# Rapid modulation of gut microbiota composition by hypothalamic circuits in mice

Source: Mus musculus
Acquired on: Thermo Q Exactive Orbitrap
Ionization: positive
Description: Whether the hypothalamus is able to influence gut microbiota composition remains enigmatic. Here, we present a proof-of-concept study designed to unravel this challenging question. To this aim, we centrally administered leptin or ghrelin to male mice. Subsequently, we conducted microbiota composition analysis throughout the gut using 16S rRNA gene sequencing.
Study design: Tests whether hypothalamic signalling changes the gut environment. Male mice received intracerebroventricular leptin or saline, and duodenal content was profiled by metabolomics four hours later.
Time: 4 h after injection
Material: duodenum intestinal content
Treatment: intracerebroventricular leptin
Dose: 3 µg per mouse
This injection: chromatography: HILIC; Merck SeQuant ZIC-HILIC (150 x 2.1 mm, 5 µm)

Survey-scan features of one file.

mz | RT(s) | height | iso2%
304.1322 | 151 | 1.6e5 | -
276.1439 | 151 | 1.5e5 | -
388.1529 | 151 | 1.2e5 | -
557.3614 | 151 | 8.5e4 | -
374.1915 | 151 | 8.3e4 | -
463.2215 | 151 | 7.4e4 | -
450.2337 | 151 | 4.8e4 | -
147.0764 | 154 | 1.8e6 | -
362.2030 | 154 | 1.2e6 | -
144.9821 | 154 | 1.1e6 | -
129.0658 | 154 | 8.3e5 | -
137.0458 | 154 | 7.6e5 | -
529.2939 | 154 | 7.1e5 | -
88.0393 | 154 | 5.9e5 | -
434.2379 | 154 | 4.1e5 | -
524.3440 | 154 | 3.7e5 | -
482.3293 | 154 | 3.3e5 | -
226.1436 | 154 | 2.4e5 | -
788.5427 | 154 | 2.4e5 | -
544.3127 | 154 | 1.9e5 | -
346.1426 | 154 | 1.6e5 | -
484.3127 | 154 | 1.6e5 | -
185.0919 | 154 | 1.6e5 | -
348.1471 | 154 | 1.2e5 | -
251.1022 | 154 | 1.0e5 | -
387.2016 | 154 | 9.2e4 | -
235.1691 | 154 | 8.7e4 | -
573.3566 | 154 | 8.1e4 | -
85.0671 | 154 | 7.9e4 | -
284.1603 | 154 | 7.5e4 | -
626.3888 | 154 | 7.3e4 | -
235.0746 | 154 | 7.0e4 | -
642.4202 | 154 | 6.8e4 | -
459.2444 | 154 | 6.3e4 | -
512.2679 | 154 | 6.2e4 | -
446.2383 | 154 | 5.9e4 | -
327.1661 | 154 | 5.6e4 | -
239.1640 | 154 | 4.4e4 | -
93.0448 | 154 | 4.2e4 | -
118.0685 | 157 | 1.4e6 | -
150.0582 | 157 | 1.3e6 | -
403.2183 | 157 | 1.2e6 | -
276.1009 | 157 | 1.2e6 | -
321.1111 | 157 | 8.0e5 | -
202.1073 | 157 | 6.3e5 | -
512.3078 | 157 | 5.8e5 | -
171.0844 | 157 | 4.3e5 | -
320.1601 | 157 | 4.0e5 | -
505.2323 | 157 | 2.7e5 | -
385.2440 | 157 | 2.2e5 | -
303.1546 | 157 | 1.9e5 | -
442.2654 | 157 | 1.8e5 | -
146.0270 | 157 | 1.8e5 | -
292.1211 | 157 | 1.8e5 | -
344.1811 | 157 | 1.7e5 | -
666.3844 | 157 | 1.7e5 | -
411.2599 | 157 | 1.5e5 | -
431.2495 | 157 | 1.5e5 | -
387.2234 | 157 | 1.5e5 | -
790.5580 | 157 | 1.4e5 | -
364.1531 | 157 | 1.4e5 | -
375.1687 | 157 | 1.3e5 | -
173.0849 | 157 | 1.2e5 | -
318.1655 | 157 | 1.0e5 | -
315.1368 | 157 | 9.7e4 | -
534.3091 | 157 | 9.5e4 | -
210.1125 | 157 | 6.2e4 | -
548.3247 | 157 | 5.9e4 | -
208.0967 | 157 | 5.6e4 | -
71.0604 | 157 | 4.4e4 | -
189.0869 | 161 | 6.7e5 | -
340.2591 | 161 | 3.3e5 | -
150.0774 | 161 | 2.0e5 | -
114.0550 | 161 | 1.6e5 | -
162.1276 | 161 | 1.5e5 | -
348.1834 | 161 | 1.5e5 | -
657.2912 | 161 | 1.3e5 | -
139.0502 | 161 | 1.3e5 | -
320.1271 | 161 | 1.1e5 | -
628.4051 | 161 | 6.9e4 | -
389.1846 | 161 | 6.0e4 | -
162.0577 | 164 | 2.0e6 | -
498.2881 | 164 | 1.7e6 | -
132.1019 | 164 | 1.6e6 | -
466.3159 | 164 | 1.6e6 | -
438.2693 | 164 | 5.4e5 | -
510.3282 | 164 | 5.2e5 | -
367.1527 | 164 | 4.0e5 | -
513.2978 | 164 | 2.9e5 | -
152.0541 | 164 | 2.3e5 | -
282.0825 | 164 | 1.4e5 | -
403.2323 | 164 | 1.4e5 | -
494.3108 | 164 | 1.1e5 | -
294.0825 | 164 | 1.1e5 | -
430.2949 | 164 | 1.1e5 | -
205.0642 | 164 | 1.1e5 | -
448.3058 | 164 | 1.0e5 | -
700.3685 | 164 | 1.0e5 | -
234.1335 | 164 | 8.1e4 | -
142.0863 | 164 | 5.6e4 | -
